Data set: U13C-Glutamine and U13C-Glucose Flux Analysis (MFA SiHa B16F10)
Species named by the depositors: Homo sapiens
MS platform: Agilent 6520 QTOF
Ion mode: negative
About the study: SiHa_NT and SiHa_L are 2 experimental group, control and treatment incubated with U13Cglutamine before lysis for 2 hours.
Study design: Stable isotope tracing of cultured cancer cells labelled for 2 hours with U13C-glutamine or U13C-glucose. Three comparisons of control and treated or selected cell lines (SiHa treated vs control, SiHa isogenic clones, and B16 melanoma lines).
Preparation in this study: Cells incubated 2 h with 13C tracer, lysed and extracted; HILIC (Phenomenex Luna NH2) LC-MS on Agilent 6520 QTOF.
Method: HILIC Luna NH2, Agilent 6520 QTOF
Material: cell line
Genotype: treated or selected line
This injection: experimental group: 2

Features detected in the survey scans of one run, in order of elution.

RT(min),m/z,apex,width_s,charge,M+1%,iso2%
6.82,116.963,1.2e3,58,-,-,-
6.82,334.139,1.1e3,31,-,-,-
6.82,804.587,9.3e2,33,-,-,-
6.84,794.560,2.9e3,65,-,-,-
6.84,791.548,1.5e3,18,-,-,-
6.84,582.511,1.4e3,36,-,-,-
6.84,467.176,1.1e3,32,-,-,-
6.84,194.939,1.0e3,50,-,-,-
6.86,1176.236,3.3e3,4,-,-,-
6.86,940.000,2.5e3,5,1,30,-
6.86,1033.984,2.2e3,6,-,-,-
6.86,1158.099,2.1e3,5,-,-,-
6.86,727.995,2.0e3,6,-,-,-
6.86,1015.989,1.6e3,4,-,-,-
6.86,201.037,1.1e3,20,-,-,-
6.86,827.982,1.0e3,11,-,-,-
6.87,237.090,2.8e3,8,-,-,-
6.87,600.526,1.5e3,13,-,-,-
6.87,267.073,1.3e3,20,-,-,-
6.87,292.891,1.0e3,77,-,-,-
6.89,157.086,1.8e3,80,-,-,-
6.89,580.505,1.7e3,30,-,-,-
6.89,115.074,1.5e3,19,-,-,-
6.89,540.516,1.3e3,30,1,41,-
6.89,601.233,1.2e3,59,-,-,-
6.91,286.100,1.7e3,37,-,-,-
6.91,354.852,1.1e3,29,-,-,-
6.94,171.134,1.6e3,62,-,-,-
6.94,538.510,1.5e3,44,-,-,-
6.94,832.520,1.2e3,25,-,-,-
6.99,345.128,1.8e3,15,-,-,-
6.99,388.814,1.7e3,53,-,-,-
7.01,173.957,2.2e3,158,-,-,-
7.01,604.548,1.3e3,34,-,-,-
7.02,389.307,1.7e3,103,-,-,-
7.02,173.092,1.5e3,24,-,-,-
7.02,117.066,1.2e3,12,-,-,-
7.02,544.531,9.3e2,37,-,-,-
7.04,691.975,3.2e3,3,-,-,-
7.04,1176.239,2.5e3,5,-,-,-
